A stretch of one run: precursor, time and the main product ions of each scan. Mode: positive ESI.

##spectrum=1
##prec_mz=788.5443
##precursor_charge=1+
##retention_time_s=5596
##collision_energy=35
603.501 1.00
604.488 0.86
690.398 0.02

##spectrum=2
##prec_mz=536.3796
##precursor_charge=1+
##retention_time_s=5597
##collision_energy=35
339.354 0.13
357.203 1.00
416.325 0.02
427.276 0.07
501.426 0.06
517.368 0.06
518.282 0.10
518.908 0.44

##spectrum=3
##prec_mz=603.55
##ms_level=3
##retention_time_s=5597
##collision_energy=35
185.299 0.09
189.010 0.17
208.956 0.07
211.351 0.09
213.067 0.08
245.094 0.58
247.264 0.31
249.151 0.07
263.450 0.44
265.151 1.00
267.052 0.39
277.567 0.12
309.260 0.11
319.208 0.33
323.274 0.06
339.133 0.09
341.000 0.18
341.602 0.08
374.190 0.04
507.297 0.11
511.268 0.22
529.673 0.83

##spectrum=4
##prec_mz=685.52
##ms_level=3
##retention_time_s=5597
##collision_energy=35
264.417 0.40
502.565 0.21
626.241 1.00

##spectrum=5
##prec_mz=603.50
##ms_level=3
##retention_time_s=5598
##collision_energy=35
165.990 0.33
198.822 0.10
208.853 0.23
243.541 0.08
247.442 0.16
249.332 0.06
263.334 1.00
265.315 0.94
267.185 0.35
285.513 0.20
301.407 0.35
321.358 0.25
341.168 0.40
477.728 0.41
493.760 0.23
529.496 0.14

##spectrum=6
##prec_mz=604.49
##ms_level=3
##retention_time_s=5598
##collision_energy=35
208.280 0.21
212.845 0.19
243.408 0.16
247.365 0.44
263.160 0.57
264.716 0.52
265.326 1.00
267.281 0.67
285.241 0.16
300.996 0.27
303.812 0.17
319.370 0.63
325.218 0.14
337.238 0.21
343.390 0.27
374.242 0.14
415.506 0.15
511.341 0.18
529.929 0.51
530.738 0.22
545.213 0.17
547.257 0.23

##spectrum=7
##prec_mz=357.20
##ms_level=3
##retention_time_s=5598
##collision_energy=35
122.825 0.06
137.008 0.06
185.123 0.05
191.326 0.10
247.260 0.24
265.181 0.44
269.279 0.07
283.233 0.64
339.485 1.00

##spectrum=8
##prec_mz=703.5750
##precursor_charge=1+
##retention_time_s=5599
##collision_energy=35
463.483 0.03
503.514 0.03
520.606 0.04
562.375 0.03
626.491 0.05
667.351 0.04
684.730 0.19
685.569 1.00

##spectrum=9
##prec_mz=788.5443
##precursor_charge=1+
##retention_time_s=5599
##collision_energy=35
603.030 0.06
603.674 1.00

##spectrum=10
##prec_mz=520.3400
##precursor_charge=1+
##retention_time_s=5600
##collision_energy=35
184.054 0.19
385.387 0.04
502.435 1.00

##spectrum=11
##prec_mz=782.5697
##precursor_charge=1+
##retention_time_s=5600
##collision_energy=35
244.210 0.05
262.102 1.00
273.938 0.08
411.322 0.04
446.354 0.06
478.511 0.08
496.020 0.06
501.189 0.03
507.433 0.03
518.495 0.24
520.685 0.03
526.610 0.30
542.532 0.07
597.584 0.14
622.446 0.14
631.624 0.03
647.612 0.04
665.333 0.11
689.538 0.04
699.444 0.06
764.463 0.14
765.907 0.13

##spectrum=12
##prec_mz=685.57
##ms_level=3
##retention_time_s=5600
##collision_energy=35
236.212 0.06
264.129 0.04
453.932 0.07
473.215 0.06
502.516 0.20
516.142 0.07
626.422 1.00

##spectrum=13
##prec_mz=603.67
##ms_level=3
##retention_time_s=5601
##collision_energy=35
171.151 0.05
174.752 0.06
195.375 0.07
205.298 0.06
207.055 0.08
208.294 0.07
242.983 0.07
245.325 0.11
247.524 0.07
249.267 0.44
255.269 0.08
263.283 0.42
265.293 1.00
267.087 0.08
319.218 0.26
321.158 0.26
341.297 0.08
370.085 0.09
387.489 0.06
417.709 0.05
529.540 0.26
547.396 0.09

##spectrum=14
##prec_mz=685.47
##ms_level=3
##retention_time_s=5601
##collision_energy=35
502.616 1.00
626.300 0.55

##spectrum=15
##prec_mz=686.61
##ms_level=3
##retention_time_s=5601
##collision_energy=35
222.426 0.23
279.386 0.13
501.931 0.81
540.553 0.16
556.561 0.50
597.020 0.10
626.744 1.00
627.953 0.19

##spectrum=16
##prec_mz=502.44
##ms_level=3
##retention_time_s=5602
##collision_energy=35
181.033 0.03
307.388 0.02
443.314 1.00

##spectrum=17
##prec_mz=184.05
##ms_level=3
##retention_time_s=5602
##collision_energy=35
85.985 1.00
125.038 0.25
166.060 0.06

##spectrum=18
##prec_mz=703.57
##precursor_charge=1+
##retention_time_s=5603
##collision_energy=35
258.086 0.02
447.657 0.05
561.531 0.12
562.642 0.02
626.403 0.06
653.333 0.04
684.799 0.15
685.567 1.00

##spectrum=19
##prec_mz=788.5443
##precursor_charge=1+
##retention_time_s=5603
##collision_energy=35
603.590 1.00

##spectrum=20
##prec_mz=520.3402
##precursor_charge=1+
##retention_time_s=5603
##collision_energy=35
184.095 0.17
385.319 0.08
502.411 1.00

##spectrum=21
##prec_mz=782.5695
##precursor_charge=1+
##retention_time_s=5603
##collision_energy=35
262.183 1.00
263.007 0.16
347.373 0.12
478.537 0.14
496.393 0.26
499.449 0.05
504.411 0.09
510.268 0.07
518.280 0.12
521.108 0.06
523.616 0.06
526.500 0.08
536.500 0.08
544.708 0.10
629.693 0.08
664.408 0.06
665.312 0.07
702.515 0.06
708.656 0.08
723.375 0.11
736.940 0.10
763.862 0.24

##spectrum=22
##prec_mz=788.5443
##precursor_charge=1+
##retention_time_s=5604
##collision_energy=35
603.533 1.00
604.584 0.99

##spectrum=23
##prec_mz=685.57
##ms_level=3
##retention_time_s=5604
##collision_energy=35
314.760 0.07
419.576 0.07
502.638 0.74
609.256 0.19
614.130 0.09
626.540 1.00

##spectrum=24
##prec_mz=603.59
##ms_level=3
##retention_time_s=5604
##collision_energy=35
188.939 0.07
190.574 0.05
193.148 0.07
203.102 0.10
223.174 0.12
245.107 0.22
247.271 0.12
255.543 0.09
263.153 0.71
265.278 1.00
266.701 0.08
267.389 0.11
319.318 0.05
321.262 0.12
335.274 0.08
339.456 0.51
341.349 0.48
469.907 0.21
511.320 0.05
525.554 0.21
529.783 0.31
547.547 0.07

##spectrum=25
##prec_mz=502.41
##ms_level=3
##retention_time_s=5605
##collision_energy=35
145.154 0.02
307.231 0.03
443.338 1.00

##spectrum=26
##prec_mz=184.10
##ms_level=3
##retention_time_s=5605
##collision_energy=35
60.150 0.05
86.070 1.00
99.257 0.06
124.884 0.39
166.122 0.03

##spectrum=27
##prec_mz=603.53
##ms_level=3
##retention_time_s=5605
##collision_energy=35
189.022 0.10
209.132 0.09
213.116 0.38
247.109 0.26
265.405 1.00
266.423 0.13
267.086 0.15
337.431 0.10
341.289 0.18
493.747 0.23
529.476 0.16

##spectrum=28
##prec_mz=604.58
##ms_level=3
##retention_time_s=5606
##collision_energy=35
175.161 0.79
199.211 0.42
245.053 0.36
247.184 1.00
249.313 0.25
250.493 0.49
263.300 0.33
264.038 0.22
265.093 0.77
266.279 0.59
319.393 0.21
323.515 0.31
326.339 0.23
340.215 0.22
460.569 0.24
530.652 0.21

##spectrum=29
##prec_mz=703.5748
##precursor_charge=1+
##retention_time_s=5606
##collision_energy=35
561.752 0.04
577.544 0.03
586.275 0.04
587.768 0.03
602.543 0.09
626.374 0.09
685.520 1.00

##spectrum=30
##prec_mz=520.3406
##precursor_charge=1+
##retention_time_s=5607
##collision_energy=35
184.074 0.18
275.194 0.03
385.378 0.14
502.431 1.00

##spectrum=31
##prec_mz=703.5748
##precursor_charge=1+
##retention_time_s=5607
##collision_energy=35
287.222 0.04
289.172 0.06
324.900 0.02
347.304 0.03
440.168 0.05
563.448 0.33
564.551 0.26
617.706 0.03
621.090 0.03
642.700 0.03
643.340 0.02
651.333 0.04
669.895 0.02
686.564 1.00
687.566 0.72
688.662 0.09

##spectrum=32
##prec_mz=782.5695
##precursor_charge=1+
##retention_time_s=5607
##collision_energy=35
263.207 0.14
459.288 0.49
466.947 0.67
467.807 0.15
496.502 1.00
500.588 0.49
501.553 0.57
504.839 0.29
520.369 0.19
568.256 0.26
583.379 0.21
595.466 0.47
598.805 0.80
600.886 0.33
603.291 0.45
642.642 0.23
665.243 0.19
725.436 0.74
747.354 0.14
780.143 0.73

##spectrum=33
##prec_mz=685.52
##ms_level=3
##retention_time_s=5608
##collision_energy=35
256.548 0.05
341.838 0.06
502.647 0.51
568.483 0.12
626.363 1.00
627.124 0.11

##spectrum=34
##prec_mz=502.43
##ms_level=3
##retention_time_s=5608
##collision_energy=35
280.439 0.04
307.316 0.03
443.352 1.00

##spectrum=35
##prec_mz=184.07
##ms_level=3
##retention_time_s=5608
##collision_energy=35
59.818 0.05
71.019 0.06
85.891 1.00
124.916 0.30

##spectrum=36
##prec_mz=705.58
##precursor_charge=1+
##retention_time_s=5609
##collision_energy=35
252.102 0.02
379.354 0.02
396.874 0.03
397.857 0.03
448.720 0.02
522.667 0.02
563.213 0.30
564.296 0.03
584.290 0.03
627.495 0.02
628.516 0.07
631.345 0.02
659.768 0.06
686.590 1.00
687.694 0.47

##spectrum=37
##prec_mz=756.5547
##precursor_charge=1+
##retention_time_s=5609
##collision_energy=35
235.052 0.17
240.822 0.09
341.998 0.08
355.424 0.11
372.187 0.10
471.547 0.12
496.586 0.08
505.257 0.20
518.694 0.28
548.533 0.37
565.286 0.33
594.693 0.08
614.745 0.41
615.678 0.43
643.949 0.11
673.564 0.19
685.762 0.09
689.793 0.17
697.907 0.31
738.499 1.00

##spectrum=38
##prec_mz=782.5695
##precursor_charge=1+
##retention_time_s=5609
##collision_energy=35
262.791 0.46
322.309 1.00
478.311 0.27
500.755 0.55
504.613 0.44
712.689 0.32
725.434 0.32

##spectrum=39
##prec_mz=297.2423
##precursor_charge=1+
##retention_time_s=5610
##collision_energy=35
243.230 0.03
261.286 0.05
279.185 1.00

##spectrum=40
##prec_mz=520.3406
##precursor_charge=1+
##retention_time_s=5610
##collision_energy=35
184.024 0.17
385.324 0.03
502.461 1.00
503.399 0.24

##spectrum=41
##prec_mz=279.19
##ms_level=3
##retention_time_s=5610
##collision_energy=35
109.027 0.03
123.054 0.04
135.049 0.03
136.915 0.04
145.065 0.03
147.103 0.07
151.099 0.04
163.156 0.10
165.137 0.13
173.032 0.03
181.135 0.04
187.274 0.04
191.167 0.05
195.209 0.05
209.132 0.05
219.304 0.03
221.251 0.05
223.174 0.04
233.247 0.10
243.241 0.37
251.254 0.06
261.243 1.00

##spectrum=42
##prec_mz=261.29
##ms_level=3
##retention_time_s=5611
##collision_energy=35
130.966 0.06
134.978 0.03
147.121 0.02
149.214 0.04
153.087 0.17
161.122 0.07
163.141 0.07
173.267 0.24
175.085 0.10
177.343 0.11
217.187 0.03
243.150 1.00

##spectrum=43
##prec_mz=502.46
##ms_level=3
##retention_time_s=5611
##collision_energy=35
164.011 0.02
264.204 0.04
280.415 0.03
323.273 0.03
443.273 1.00
444.450 0.34

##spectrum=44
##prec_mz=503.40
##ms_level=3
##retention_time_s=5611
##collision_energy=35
175.085 0.05
180.992 0.10
264.191 0.08
280.431 0.03
308.338 0.05
319.585 0.07
444.230 1.00
486.742 0.06

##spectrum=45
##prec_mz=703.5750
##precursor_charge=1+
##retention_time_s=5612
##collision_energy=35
235.185 0.08
290.932 0.12
299.016 0.06
338.222 0.08
417.319 0.15
432.256 0.06
452.335 0.08
510.374 0.15
523.497 0.16
543.460 0.08
563.512 0.06
564.673 0.89
620.688 0.10
628.069 0.08
633.767 0.17
661.856 0.16
662.487 0.13
687.054 0.76
687.719 1.00
688.688 0.08
689.454 0.32
696.452 0.12

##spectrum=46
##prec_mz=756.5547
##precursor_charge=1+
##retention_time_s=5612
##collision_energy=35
212.974 0.03
371.429 0.10
400.343 0.06
468.436 0.17
478.349 0.38
496.320 0.34
500.444 1.00
527.743 0.19
607.216 0.18
614.239 0.63
615.223 0.16
615.895 0.24
625.203 0.13
652.164 0.06
658.703 0.08
663.098 0.29
675.514 0.22
694.944 0.04
697.755 0.40
720.411 0.28
738.317 0.13
739.544 0.05

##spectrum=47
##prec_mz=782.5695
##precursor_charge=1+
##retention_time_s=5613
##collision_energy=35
254.013 0.17
262.087 0.84
279.802 0.19
447.460 0.26
460.176 0.12
461.158 0.18
471.858 0.24
478.509 0.47
496.370 1.00
500.441 0.58
504.707 0.14
505.549 0.13
518.135 0.63
520.103 0.31
522.411 0.38
526.529 0.34
611.493 0.09
619.771 0.59
665.767 0.26
725.552 0.21
764.585 0.66
765.562 0.53

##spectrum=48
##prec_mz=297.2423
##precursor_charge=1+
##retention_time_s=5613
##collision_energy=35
243.197 0.02
261.278 0.05
279.188 1.00

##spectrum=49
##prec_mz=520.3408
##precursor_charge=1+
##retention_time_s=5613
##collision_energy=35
184.078 0.23
386.311 0.04
502.411 1.00
503.424 0.54

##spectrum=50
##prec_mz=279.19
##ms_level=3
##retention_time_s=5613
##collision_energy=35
137.046 0.03
144.787 0.04
147.220 0.04
148.939 0.03
150.929 0.05
161.066 0.06
163.013 0.08
165.060 0.20
167.102 0.03
181.060 0.11
187.162 0.02
195.166 0.09
209.211 0.03
219.132 0.03
221.143 0.05
223.111 0.09
233.150 0.07
237.206 0.06
243.242 0.36
261.234 1.00

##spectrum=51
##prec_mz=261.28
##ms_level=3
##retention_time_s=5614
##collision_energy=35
85.780 0.10
105.003 0.04
120.958 0.05
123.010 0.05
126.541 0.03
136.931 0.14
138.153 0.06
147.091 0.22
159.141 0.06
160.673 0.06
161.318 0.06
166.682 0.05
173.216 0.07
189.221 0.02
190.990 0.04
203.199 0.06
215.115 0.06
243.212 1.00

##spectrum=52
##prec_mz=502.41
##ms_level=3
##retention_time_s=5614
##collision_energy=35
180.813 0.05
240.097 0.02
264.497 0.05
280.160 0.05
307.148 0.04
308.534 0.03
319.335 0.04
443.315 1.00
444.430 0.53

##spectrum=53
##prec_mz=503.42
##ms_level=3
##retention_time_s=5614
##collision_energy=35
280.487 0.05
281.479 0.03
308.571 0.02
320.263 0.02
393.536 0.03
443.395 0.11
444.286 1.00

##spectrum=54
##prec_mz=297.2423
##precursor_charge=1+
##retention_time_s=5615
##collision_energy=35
243.270 0.02
261.322 0.07
279.267 1.00

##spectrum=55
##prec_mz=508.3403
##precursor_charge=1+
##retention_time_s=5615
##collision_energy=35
184.100 0.14
490.472 1.00

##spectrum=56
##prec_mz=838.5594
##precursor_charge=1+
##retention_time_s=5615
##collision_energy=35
653.557 1.00

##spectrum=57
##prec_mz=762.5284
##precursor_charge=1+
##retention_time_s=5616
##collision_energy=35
462.309 0.03
485.558 0.03
577.508 1.00
716.710 0.04
721.154 0.04
727.007 0.02
745.469 0.15

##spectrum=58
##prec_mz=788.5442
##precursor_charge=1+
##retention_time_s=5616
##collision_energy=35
587.777 0.04
603.627 0.19
604.513 0.39
605.586 1.00

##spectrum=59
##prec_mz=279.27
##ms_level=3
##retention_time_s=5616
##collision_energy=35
109.012 0.03
135.099 0.04
137.046 0.03
145.145 0.02
147.076 0.03
151.076 0.04
161.055 0.03
163.029 0.11
165.033 0.16
173.146 0.06
181.099 0.05
187.121 0.03
191.033 0.03
195.075 0.04
209.209 0.04
221.159 0.03
223.129 0.04
233.256 0.06
237.260 0.03
243.223 0.32
251.305 0.03
261.193 1.00

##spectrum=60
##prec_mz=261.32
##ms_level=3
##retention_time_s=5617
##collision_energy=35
90.944 0.03
113.061 0.02
118.798 0.07
120.742 0.05
131.025 0.04
135.176 0.08
145.014 0.03
147.088 0.08
149.362 0.07
151.017 0.03
161.261 0.02
163.039 0.02
172.978 0.07
175.165 0.06
179.023 0.03
187.054 0.11
189.298 0.03
201.386 0.02
233.382 0.10
243.168 1.00

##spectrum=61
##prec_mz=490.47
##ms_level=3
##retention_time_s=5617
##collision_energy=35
163.048 0.03
295.358 0.08
431.363 1.00

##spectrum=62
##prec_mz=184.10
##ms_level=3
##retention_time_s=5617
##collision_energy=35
54.078 0.33
86.090 1.00
124.980 0.89
166.279 0.10

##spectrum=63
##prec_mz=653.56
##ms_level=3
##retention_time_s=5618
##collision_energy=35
183.194 0.20
255.654 0.40
265.294 0.21
271.225 0.60
293.301 1.00
419.716 0.21
580.021 0.55

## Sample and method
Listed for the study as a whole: food metagenome, blank sample
Acquired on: LTQ-FT (Thermo Fisher Scientific)
Run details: food: Bread; organism: food metagenome
Project: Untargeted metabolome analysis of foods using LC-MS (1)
